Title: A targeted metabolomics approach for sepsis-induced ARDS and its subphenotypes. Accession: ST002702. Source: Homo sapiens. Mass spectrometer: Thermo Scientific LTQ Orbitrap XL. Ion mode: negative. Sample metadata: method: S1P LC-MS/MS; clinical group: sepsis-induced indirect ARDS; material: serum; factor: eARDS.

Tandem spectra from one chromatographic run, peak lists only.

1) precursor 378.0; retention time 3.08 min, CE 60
375.2 [999] 376.2 [639]

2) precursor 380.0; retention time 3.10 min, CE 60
77.4 [66] 77.4 [70] 93.7 [76]
93.7 [67] 105.9 [102] 115.6 [101]
115.7 [79] 146.4 [106] 146.4 [65]
175.0 [999] 261.1 [86] 313.0 [141]
317.2 [60] 335.2 [68]

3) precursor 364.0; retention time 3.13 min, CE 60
77.4 [459] 77.4 [387] 93.7 [414]
93.7 [497] 93.7 [389] 101.7 [398]
105.9 [600] 115.6 [448] 115.6 [664]
115.7 [395] 146.4 [601] 159.0 [999]
237.1 [537] 307.1 [411]

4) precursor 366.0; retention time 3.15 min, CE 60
66.0 [435] 77.4 [664] 86.5 [372]
93.7 [728] 97.0 [857] 101.7 [591]
105.9 [949] 108.0 [387] 115.6 [979]
146.4 [999] 191.2 [442] 297.0 [443]

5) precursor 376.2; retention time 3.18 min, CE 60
66.0 [6] 100.0 [7] 105.9 [10]
105.9 [7] 115.6 [10] 319.0 [8]
374.7 [6] 376.2 [999]

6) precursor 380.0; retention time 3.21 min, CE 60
77.4 [76] 77.4 [70] 77.4 [76]
93.7 [73] 93.7 [69] 101.7 [80]
105.9 [102] 115.6 [81] 115.6 [100]
115.7 [77] 146.4 [102] 175.0 [999]
261.1 [70] 313.0 [74]

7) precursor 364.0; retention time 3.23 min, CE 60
77.4 [226] 93.7 [259] 105.9 [348]
115.6 [198] 115.6 [327] 115.6 [205]
146.3 [365] 159.0 [999] 222.2 [288]
236.1 [233] 237.1 [496] 294.2 [236]
307.1 [330] 349.2 [231]

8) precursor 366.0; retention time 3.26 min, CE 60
66.0 [576] 77.4 [739] 93.7 [772]
100.0 [433] 101.7 [575] 105.9 [939]
115.6 [647] 115.6 [999] 146.3 [937]
191.1 [460]

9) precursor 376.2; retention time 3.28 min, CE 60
77.4 [23] 77.4 [20] 93.6 [18]
93.7 [24] 93.7 [17] 101.7 [19]
101.7 [18] 105.9 [28] 115.6 [19]
115.6 [31] 115.6 [23] 146.3 [32]
146.4 [18] 376.2 [999]

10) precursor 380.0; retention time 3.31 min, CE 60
66.0 [36] 77.4 [68] 93.7 [79]
101.7 [62] 105.9 [87] 115.6 [91]
146.3 [92] 175.0 [999] 191.1 [41]
242.9 [40] 253.1 [39] 374.6 [53]

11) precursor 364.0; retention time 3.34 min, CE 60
93.7 [327] 93.7 [243] 105.9 [410]
115.6 [383] 115.7 [283] 146.3 [391]
146.4 [258] 159.0 [999] 222.2 [513]
236.1 [459] 237.1 [914] 294.2 [439]
307.1 [547] 349.2 [314]

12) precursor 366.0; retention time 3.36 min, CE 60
77.4 [264] 77.4 [280] 93.7 [277]
97.0 [322] 101.7 [284] 105.9 [372]
115.6 [274] 115.6 [426] 115.7 [337]
146.3 [417] 146.4 [270] 253.1 [999]
307.1 [575] 349.2 [316]

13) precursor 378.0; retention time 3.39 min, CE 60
77.4 [72] 77.4 [68] 93.7 [73]
101.7 [74] 101.7 [64] 105.9 [88]
115.6 [66] 115.6 [96] 115.7 [64]
121.0 [68] 146.4 [95] 175.0 [999]
321.1 [119] 376.2 [447]

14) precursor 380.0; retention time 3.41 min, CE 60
77.4 [66] 77.4 [62] 93.7 [81]
101.7 [62] 105.9 [87] 115.6 [100]
115.7 [75] 121.0 [144] 141.1 [62]
146.4 [100] 146.4 [60] 175.0 [999]
311.1 [66] 321.1 [239]

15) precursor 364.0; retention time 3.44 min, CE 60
105.9 [182] 115.6 [178] 146.4 [191]
159.0 [389] 221.2 [204] 222.2 [611]
236.1 [357] 237.1 [999] 249.1 [252]
269.1 [188] 294.2 [523] 307.1 [324]
349.2 [139] 364.2 [165]

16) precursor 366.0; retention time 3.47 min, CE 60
77.4 [326] 79.0 [344] 93.7 [417]
96.9 [345] 105.9 [512] 115.6 [470]
115.7 [346] 146.3 [489] 247.1 [452]
291.1 [367] 297.2 [321] 307.1 [999]
349.2 [667] 364.2 [369]

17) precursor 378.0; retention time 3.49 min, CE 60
77.4 [155] 93.7 [154] 105.9 [173]
115.6 [183] 146.4 [186] 175.0 [999]
221.1 [270] 236.1 [436] 253.1 [245]
293.2 [152] 311.1 [343] 321.1 [155]
376.3 [251] 378.2 [151]

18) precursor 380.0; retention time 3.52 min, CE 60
93.7 [109] 101.7 [98] 105.9 [136]
115.6 [144] 146.4 [140] 175.0 [999]
221.1 [105] 221.2 [147] 236.1 [268]
253.1 [267] 311.1 [306] 311.2 [104]
321.1 [107] 378.2 [136]

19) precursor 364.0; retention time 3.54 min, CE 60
93.7 [64] 105.9 [66] 115.6 [82]
146.4 [79] 159.0 [101] 221.2 [212]
222.2 [604] 236.1 [381] 237.1 [999]
269.1 [73] 294.2 [496] 307.1 [69]
362.2 [62] 364.2 [82]

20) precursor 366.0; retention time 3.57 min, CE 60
77.4 [276] 77.4 [297] 77.4 [275]
93.7 [332] 93.7 [286] 101.7 [302]
105.9 [392] 115.6 [293] 115.6 [427]
115.7 [282] 146.4 [428] 307.1 [999]
349.2 [517] 364.2 [421]

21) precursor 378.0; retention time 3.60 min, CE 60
77.4 [70] 93.7 [63] 93.7 [83]
93.7 [66] 105.9 [100] 115.6 [77]
115.6 [108] 115.7 [93] 146.4 [106]
146.4 [75] 175.0 [999] 236.1 [97]
311.2 [101] 376.2 [103]

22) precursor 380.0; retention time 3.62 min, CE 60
77.4 [61] 77.4 [60] 93.7 [56]
93.7 [77] 105.9 [94] 105.9 [56]
115.6 [71] 115.7 [100] 115.7 [65]
146.4 [99] 175.0 [999] 311.2 [107]
343.2 [65] 374.7 [61]

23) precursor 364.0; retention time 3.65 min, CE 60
77.4 [279] 93.7 [294] 105.9 [369]
115.7 [379] 115.7 [286] 146.4 [352]
159.0 [777] 222.2 [339] 237.1 [445]
297.2 [348] 307.1 [999] 349.2 [609]
362.2 [476] 364.2 [591]

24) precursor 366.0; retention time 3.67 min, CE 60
77.4 [225] 79.0 [258] 93.7 [280]
93.7 [224] 97.0 [240] 105.9 [332]
115.6 [232] 115.6 [328] 146.4 [333]
297.2 [280] 307.1 [999] 307.2 [225]
349.2 [561] 364.2 [432]

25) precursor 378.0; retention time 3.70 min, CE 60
93.7 [68] 105.0 [73] 105.9 [98]
105.9 [53] 115.6 [80] 115.7 [74]
146.4 [91] 175.0 [999] 241.2 [77]
242.9 [51] 309.2 [71] 311.2 [146]
374.7 [57] 376.2 [80]

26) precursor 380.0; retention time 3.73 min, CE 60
66.0 [52] 77.4 [52] 93.7 [62]
93.7 [55] 101.7 [52] 105.9 [83]
115.6 [57] 115.6 [75] 115.7 [63]
146.3 [50] 146.4 [69] 146.4 [53]
175.0 [999] 311.2 [151]

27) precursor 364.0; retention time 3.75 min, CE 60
79.0 [360] 93.7 [243] 105.9 [320]
113.0 [280] 115.6 [352] 115.7 [286]
146.4 [375] 159.0 [580] 277.1 [240]
297.2 [472] 307.1 [999] 349.2 [674]
364.2 [268] 364.2 [622]

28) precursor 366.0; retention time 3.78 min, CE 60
79.0 [290] 93.7 [194] 105.9 [244]
115.6 [193] 115.6 [258] 115.7 [219]
142.0 [272] 146.4 [254] 177.2 [660]
277.1 [196] 297.2 [317] 307.1 [999]
349.2 [504] 364.2 [523]

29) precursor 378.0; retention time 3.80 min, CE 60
93.7 [74] 105.9 [96] 105.9 [76]
115.6 [101] 115.6 [82] 115.7 [74]
146.4 [92] 146.4 [75] 175.0 [999]
241.2 [71] 309.2 [125] 311.2 [217]
376.2 [77] 376.2 [79]

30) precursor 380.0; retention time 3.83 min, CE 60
77.4 [58] 93.7 [65] 93.7 [53]
105.9 [88] 115.6 [55] 115.6 [89]
115.6 [62] 115.7 [69] 146.4 [85]
146.4 [58] 175.0 [999] 205.2 [76]
251.1 [88] 311.2 [238]

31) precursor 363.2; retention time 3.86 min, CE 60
79.0 [258] 105.9 [246] 115.6 [236]
142.0 [204] 146.4 [224] 159.0 [467]
161.0 [269] 233.1 [239] 277.1 [219]
297.2 [334] 307.1 [900] 319.2 [584]
349.2 [524] 363.2 [999]

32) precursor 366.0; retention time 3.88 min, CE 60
79.0 [295] 105.9 [149] 115.6 [143]
142.0 [149] 146.4 [156] 163.0 [143]
177.2 [141] 233.1 [211] 277.1 [137]
297.2 [271] 307.1 [999] 349.2 [619]
364.2 [397] 366.2 [164]

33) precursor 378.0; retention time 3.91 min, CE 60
77.4 [91] 93.7 [103] 105.9 [137]
115.7 [143] 115.7 [77] 115.7 [91]
146.3 [77] 146.4 [134] 175.0 [999]
241.2 [130] 309.2 [147] 311.2 [265]
374.7 [82] 376.2 [83]

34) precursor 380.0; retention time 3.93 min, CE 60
77.4 [84] 93.7 [75] 93.7 [88]
93.7 [80] 105.9 [119] 105.9 [81]
115.6 [109] 115.6 [91] 115.7 [76]
146.4 [120] 146.4 [80] 175.0 [999]
311.2 [304] 374.7 [77]

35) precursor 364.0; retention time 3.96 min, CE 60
79.0 [202] 93.7 [98] 105.9 [142]
115.6 [115] 115.7 [113] 146.4 [138]
159.0 [199] 161.0 [97] 277.1 [287]
297.2 [304] 307.1 [999] 319.2 [163]
349.2 [610] 364.2 [579]

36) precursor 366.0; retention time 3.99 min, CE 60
79.0 [290] 93.7 [90] 93.7 [89]
105.9 [128] 115.6 [123] 115.7 [108]
146.4 [118] 277.1 [309] 297.2 [230]
307.1 [999] 349.2 [482] 364.2 [455]
366.2 [105] 366.2 [180]

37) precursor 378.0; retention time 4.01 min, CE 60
77.4 [113] 93.7 [147] 93.7 [108]
105.9 [190] 105.9 [113] 115.6 [182]
115.7 [137] 146.4 [189] 161.0 [112]
163.0 [155] 175.0 [999] 241.2 [176]
311.2 [513] 378.2 [131]

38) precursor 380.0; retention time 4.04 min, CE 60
77.4 [173] 77.4 [211] 77.4 [163]
93.7 [165] 93.7 [217] 101.7 [171]
105.9 [260] 115.6 [183] 115.6 [298]
115.7 [192] 146.4 [281] 175.0 [999]
233.1 [307] 311.2 [621]

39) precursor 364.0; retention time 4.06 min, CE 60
77.4 [92] 79.0 [262] 105.9 [121]
115.6 [128] 115.7 [101] 146.4 [117]
159.0 [97] 161.0 [90] 214.1 [322]
277.1 [184] 297.2 [218] 307.1 [999]
349.2 [643] 364.2 [658]

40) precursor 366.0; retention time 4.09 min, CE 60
79.0 [274] 97.0 [69] 105.9 [97]
115.6 [70] 115.7 [93] 142.0 [75]
146.4 [98] 297.2 [175] 307.1 [999]
308.1 [98] 349.2 [601] 364.2 [471]
366.2 [130] 366.2 [199]

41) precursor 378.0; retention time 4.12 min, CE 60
77.4 [157] 93.7 [174] 105.9 [224]
115.6 [162] 115.6 [262] 115.7 [177]
146.4 [248] 161.0 [176] 163.0 [277]
175.0 [999] 241.2 [319] 277.1 [154]
311.2 [880] 378.2 [194]

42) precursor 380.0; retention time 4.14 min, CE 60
77.4 [150] 77.4 [154] 93.7 [170]
93.7 [160] 101.8 [148] 105.9 [214]
115.6 [159] 115.6 [227] 115.7 [188]
146.4 [226] 175.0 [999] 233.1 [211]
311.2 [897] 378.2 [235]

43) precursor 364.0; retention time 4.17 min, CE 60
79.0 [292] 93.7 [66] 101.7 [73]
105.9 [83] 113.0 [73] 115.6 [95]
146.4 [92] 159.0 [144] 214.1 [91]
277.1 [68] 297.2 [253] 307.1 [999]
349.2 [635] 364.2 [796]

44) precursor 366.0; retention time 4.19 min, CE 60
77.4 [58] 79.0 [340] 93.7 [67]
105.9 [83] 115.6 [81] 115.7 [60]
146.4 [83] 297.2 [200] 307.1 [999]
308.1 [95] 349.2 [590] 350.2 [58]
364.2 [574] 366.2 [234]

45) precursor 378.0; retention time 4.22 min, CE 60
77.4 [142] 79.0 [186] 105.9 [185]
115.6 [150] 115.6 [195] 146.4 [185]
161.0 [212] 163.0 [404] 175.0 [999]
241.2 [612] 309.2 [177] 311.2 [948]
376.2 [178] 378.2 [306]

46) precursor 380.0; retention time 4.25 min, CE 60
79.0 [148] 93.7 [132] 105.9 [131]
105.9 [153] 115.6 [133] 115.6 [169]
115.6 [162] 146.4 [171] 146.4 [169]
163.0 [180] 175.0 [800] 311.2 [999]
312.2 [131] 378.2 [293]

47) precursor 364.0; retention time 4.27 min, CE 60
77.4 [41] 79.0 [213] 93.7 [52]
105.9 [57] 115.6 [65] 115.7 [46]
146.4 [56] 146.4 [38] 159.0 [46]
297.2 [158] 307.1 [999] 349.2 [650]
362.1 [45] 364.2 [523]

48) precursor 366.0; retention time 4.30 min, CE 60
79.0 [200] 93.7 [37] 105.9 [47]
115.6 [45] 115.7 [33] 146.4 [49]
297.2 [126] 307.1 [999] 308.1 [96]
308.1 [54] 349.2 [611] 350.2 [54]
364.2 [384] 366.2 [185]

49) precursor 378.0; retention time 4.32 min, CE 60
79.0 [294] 93.7 [95] 105.9 [119]
115.6 [122] 146.3 [127] 161.0 [568]
163.0 [999] 164.9 [100] 175.0 [628]
241.2 [251] 309.2 [93] 311.2 [807]
376.2 [351] 378.2 [244]

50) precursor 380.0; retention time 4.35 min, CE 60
79.0 [130] 93.7 [99] 105.9 [131]
115.6 [144] 115.6 [89] 115.7 [90]
146.3 [142] 146.4 [87] 163.0 [464]
165.0 [201] 175.0 [999] 311.2 [915]
312.2 [169] 378.2 [264]

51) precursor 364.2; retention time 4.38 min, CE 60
77.4 [30] 77.4 [30] 79.0 [385]
93.7 [38] 105.9 [44] 115.6 [46]
115.7 [34] 146.4 [48] 159.0 [79]
297.2 [166] 297.2 [36] 307.1 [449]
349.2 [292] 364.2 [999]

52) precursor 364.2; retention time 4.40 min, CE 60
79.0 [526] 93.7 [24] 105.9 [32]
115.6 [33] 115.6 [25] 146.3 [32]
297.2 [176] 297.2 [34] 298.2 [25]
307.1 [702] 308.1 [58] 349.2 [416]
350.2 [36] 364.2 [999]

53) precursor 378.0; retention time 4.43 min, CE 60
77.4 [86] 79.0 [468] 93.7 [115]
105.9 [99] 115.6 [122] 115.6 [101]
146.3 [128] 161.0 [365] 163.0 [539]
175.0 [746] 309.2 [158] 311.2 [999]
376.2 [530] 378.2 [317]

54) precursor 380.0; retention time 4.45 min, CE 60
77.4 [67] 77.4 [65] 79.0 [145]
93.7 [77] 105.9 [86] 115.6 [94]
115.7 [77] 146.3 [91] 163.0 [131]
175.0 [776] 243.2 [134] 311.2 [999]
312.2 [164] 378.2 [275]

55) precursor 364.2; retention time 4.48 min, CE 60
77.4 [14] 79.0 [411] 93.7 [16]
101.7 [14] 105.9 [19] 115.6 [14]
115.6 [21] 115.6 [17] 146.3 [20]
159.0 [33] 295.2 [43] 297.2 [22]
321.3 [14] 364.2 [999]

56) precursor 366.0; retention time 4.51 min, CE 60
79.0 [583] 146.3 [22] 295.2 [35]
297.2 [173] 297.2 [47] 298.2 [25]
307.1 [999] 308.1 [48] 308.1 [42]
349.2 [577] 350.2 [28] 350.2 [29]
364.2 [834] 366.2 [521]

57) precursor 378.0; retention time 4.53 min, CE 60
79.0 [294] 93.7 [74] 105.9 [88]
115.6 [87] 146.3 [86] 161.0 [240]
163.0 [361] 175.0 [590] 193.9 [137]
309.2 [149] 310.2 [182] 311.2 [999]
376.2 [201] 378.2 [473]

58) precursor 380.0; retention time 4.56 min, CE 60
79.0 [197] 93.7 [53] 105.9 [66]
115.6 [69] 146.3 [71] 163.0 [111]
175.0 [552] 243.2 [131] 310.2 [88]
311.2 [999] 311.2 [165] 312.2 [157]
378.2 [464] 380.3 [54]

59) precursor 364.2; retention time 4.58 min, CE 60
79.0 [390] 93.7 [40] 105.9 [48]
115.6 [50] 146.3 [47] 159.0 [66]
215.1 [43] 295.2 [92] 297.2 [84]
297.2 [160] 307.1 [368] 321.3 [56]
349.2 [215] 364.2 [999]

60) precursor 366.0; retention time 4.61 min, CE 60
79.0 [335] 105.9 [23] 115.6 [23]
297.2 [56] 297.2 [155] 298.2 [25]
307.1 [999] 308.1 [83] 308.1 [42]
321.3 [29] 349.2 [606] 350.2 [50]
364.2 [338] 366.2 [603]

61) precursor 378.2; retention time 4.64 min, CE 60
79.0 [415] 93.7 [29] 115.6 [37]
146.3 [29] 146.3 [30] 161.0 [48]
163.0 [101] 175.0 [194] 193.9 [36]
311.2 [470] 333.3 [29] 375.2 [29]
376.2 [40] 378.2 [999]

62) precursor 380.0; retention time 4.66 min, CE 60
77.4 [22] 79.0 [349] 93.7 [27]
105.9 [32] 115.6 [36] 115.7 [22]
146.4 [34] 163.0 [25] 175.0 [262]
311.2 [999] 311.2 [75] 312.2 [157]
378.2 [748] 380.3 [42]

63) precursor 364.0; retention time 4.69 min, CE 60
79.0 [228] 93.7 [40] 105.9 [48]
115.6 [47] 146.3 [50] 159.0 [76]
295.2 [186] 297.2 [74] 297.2 [724]
307.1 [999] 319.3 [72] 321.3 [110]
349.2 [606] 364.2 [544]

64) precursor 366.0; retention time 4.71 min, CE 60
79.0 [108] 295.2 [37] 297.2 [31]
297.2 [176] 298.2 [32] 307.1 [999]
308.1 [67] 308.1 [42] 321.3 [33]
349.2 [593] 350.2 [51] 364.2 [136]
366.2 [187]

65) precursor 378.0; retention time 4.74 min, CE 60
79.0 [355] 93.7 [37] 105.0 [48]
105.9 [48] 115.6 [40] 115.6 [38]
115.6 [43] 146.3 [51] 163.0 [53]
175.0 [436] 229.1 [42] 311.2 [999]
333.3 [65] 378.2 [725]

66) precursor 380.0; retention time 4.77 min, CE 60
77.4 [40] 79.0 [291] 93.7 [50]
93.7 [38] 105.9 [63] 115.6 [38]
115.6 [61] 115.6 [47] 146.3 [62]
175.0 [553] 311.2 [999] 312.2 [158]
378.2 [561] 380.3 [205]

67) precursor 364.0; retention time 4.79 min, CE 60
79.0 [194] 159.0 [103] 294.2 [74]
295.2 [383] 296.2 [70] 297.2 [72]
297.2 [278] 307.1 [999] 319.3 [283]
320.3 [63] 321.3 [249] 349.2 [620]
361.2 [73] 364.2 [472]

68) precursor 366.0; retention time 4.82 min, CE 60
79.0 [46] 295.2 [34] 297.2 [23]
297.2 [56] 307.1 [999] 308.1 [58]
308.1 [27] 319.3 [28] 321.3 [61]
349.2 [579] 350.2 [42] 363.3 [37]
364.2 [63] 366.2 [77]

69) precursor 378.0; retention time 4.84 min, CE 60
77.4 [103] 79.0 [319] 93.6 [105]
93.7 [94] 101.7 [92] 105.0 [119]
105.9 [130] 115.6 [91] 115.6 [139]
146.3 [134] 175.0 [858] 311.2 [999]
333.3 [363] 378.2 [682]

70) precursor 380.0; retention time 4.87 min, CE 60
79.0 [248] 115.6 [66] 115.6 [54]
146.3 [56] 175.0 [818] 311.2 [999]
312.2 [186] 321.2 [59] 333.3 [82]
334.3 [73] 377.3 [76] 378.2 [427]
378.3 [57] 380.3 [174]

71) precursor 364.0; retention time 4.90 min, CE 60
79.0 [123] 115.6 [64] 146.3 [66]
159.0 [118] 295.2 [210] 297.2 [611]
303.3 [116] 307.1 [950] 319.3 [250]
321.3 [999] 347.3 [232] 349.2 [589]
361.2 [95] 364.2 [322]

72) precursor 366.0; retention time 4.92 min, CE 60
79.0 [31] 297.2 [26] 297.2 [108]
303.3 [30] 307.1 [999] 308.1 [33]
321.3 [206] 322.3 [45] 347.3 [47]
349.2 [615] 350.2 [22] 364.2 [37]
366.2 [40] 366.3 [64]

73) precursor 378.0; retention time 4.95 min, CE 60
79.0 [194] 93.7 [104] 105.0 [159]
105.9 [126] 115.6 [133] 146.3 [110]
175.0 [677] 301.3 [319] 311.2 [484]
333.3 [999] 334.3 [223] 375.2 [105]
378.2 [446] 378.3 [137]

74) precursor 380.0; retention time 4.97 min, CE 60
79.0 [135] 105.9 [77] 115.6 [92]
146.4 [87] 175.0 [999] 311.2 [765]
312.2 [124] 312.2 [80] 333.3 [270]
334.3 [136] 335.3 [72] 377.3 [195]
378.2 [250] 378.3 [81]

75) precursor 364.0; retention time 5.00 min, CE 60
79.0 [49] 105.9 [32] 115.6 [36]
146.4 [36] 159.0 [87] 295.2 [30]
297.2 [269] 303.3 [64] 307.1 [999]
319.3 [48] 321.3 [464] 347.3 [87]
349.2 [616] 364.2 [119]

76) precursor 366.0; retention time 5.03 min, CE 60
297.2 [61] 307.1 [999] 308.1 [33]
321.3 [66] 349.2 [614] 350.2 [23]
364.2 [22] 366.2 [22]

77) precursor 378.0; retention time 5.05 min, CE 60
77.4 [117] 77.4 [111] 79.0 [141]
93.7 [146] 105.0 [274] 105.9 [188]
115.6 [196] 115.7 [122] 146.4 [191]
301.3 [652] 333.3 [999] 334.3 [210]
375.2 [255] 378.2 [329]

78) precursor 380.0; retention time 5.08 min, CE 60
79.0 [69] 105.9 [63] 175.0 [999]
301.3 [63] 303.3 [219] 311.2 [604]
312.2 [147] 333.3 [198] 334.3 [89]
335.3 [168] 347.3 [155] 377.3 [79]
378.2 [141] 380.3 [96]

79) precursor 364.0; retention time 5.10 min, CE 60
79.0 [143] 105.9 [109] 115.6 [95]
115.6 [82] 146.4 [103] 159.0 [515]
255.2 [144] 297.2 [125] 297.2 [240]
307.1 [999] 321.3 [347] 327.3 [70]
349.2 [625] 364.2 [360]

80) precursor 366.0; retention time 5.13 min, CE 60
297.2 [23] 307.1 [999] 308.1 [46]
308.1 [27] 321.3 [23] 349.2 [593]
350.2 [33] 366.3 [31]

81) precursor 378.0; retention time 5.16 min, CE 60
79.0 [95] 93.7 [87] 105.0 [157]
105.9 [129] 115.6 [97] 115.6 [127]
115.6 [90] 146.3 [140] 301.3 [999]
302.3 [113] 333.3 [390] 375.2 [325]
378.2 [170] 378.3 [110]

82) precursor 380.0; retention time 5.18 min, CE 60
146.4 [58] 175.0 [999] 301.3 [187]
302.3 [74] 303.3 [197] 311.2 [526]
312.2 [62] 333.3 [71] 335.3 [139]
347.3 [114] 377.2 [80] 378.2 [67]
378.3 [66] 380.3 [104]

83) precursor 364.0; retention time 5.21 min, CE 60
77.4 [135] 79.0 [201] 93.7 [151]
105.9 [197] 115.6 [198] 115.7 [167]
146.3 [202] 159.0 [999] 160.0 [157]
227.0 [152] 255.2 [147] 327.3 [338]
361.3 [226] 364.2 [346]

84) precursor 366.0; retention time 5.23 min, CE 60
79.0 [26] 115.6 [25] 146.4 [25]
279.2 [95] 297.2 [50] 307.1 [999]
308.1 [80] 308.1 [46] 321.3 [39]
349.2 [581] 350.2 [47] 364.2 [37]
366.2 [37] 366.3 [35]

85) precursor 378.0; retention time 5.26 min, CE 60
93.7 [243] 105.9 [267] 105.9 [264]
115.6 [311] 115.6 [261] 115.7 [267]
146.4 [319] 301.3 [463] 333.3 [272]
375.2 [925] 375.3 [999] 376.3 [244]
378.2 [510] 378.3 [262]

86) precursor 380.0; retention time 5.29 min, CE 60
77.4 [66] 93.7 [76] 105.9 [98]
115.6 [66] 115.6 [90] 115.7 [73]
116.1 [66] 146.4 [96] 175.0 [999]
303.3 [134] 311.2 [622] 377.3 [73]
378.2 [92] 380.3 [236]

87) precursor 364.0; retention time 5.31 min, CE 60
77.4 [94] 79.0 [117] 93.7 [92]
101.7 [92] 105.9 [125] 115.6 [121]
146.4 [133] 159.0 [722] 227.0 [97]
297.2 [161] 307.1 [165] 327.3 [999]
349.2 [135] 364.2 [294]

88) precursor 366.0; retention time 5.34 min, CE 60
79.0 [51] 92.9 [48] 146.4 [47]
297.2 [120] 299.3 [76] 307.1 [999]
308.1 [95] 308.1 [53] 323.3 [60]
327.3 [62] 349.2 [597] 350.2 [67]
364.2 [82] 366.2 [50]

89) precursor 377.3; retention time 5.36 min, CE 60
77.4 [471] 77.4 [469] 77.4 [487]
93.7 [589] 101.7 [519] 105.9 [706]
115.6 [481] 115.6 [788] 115.7 [528]
146.4 [749] 375.2 [566] 375.3 [659]
377.3 [923] 377.3 [999]

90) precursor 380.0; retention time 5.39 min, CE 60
66.0 [101] 77.4 [97] 77.4 [93]
93.7 [106] 105.9 [146] 115.6 [142]
115.7 [97] 146.4 [146] 175.0 [999]
311.2 [721] 377.3 [144] 377.3 [222]
378.2 [193] 378.3 [223]

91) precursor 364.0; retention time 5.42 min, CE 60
92.9 [92] 93.7 [77] 103.0 [70]
105.9 [100] 115.6 [110] 115.7 [72]
146.4 [106] 159.0 [609] 160.0 [73]
297.2 [208] 307.1 [999] 327.3 [350]
349.2 [662] 364.2 [149]
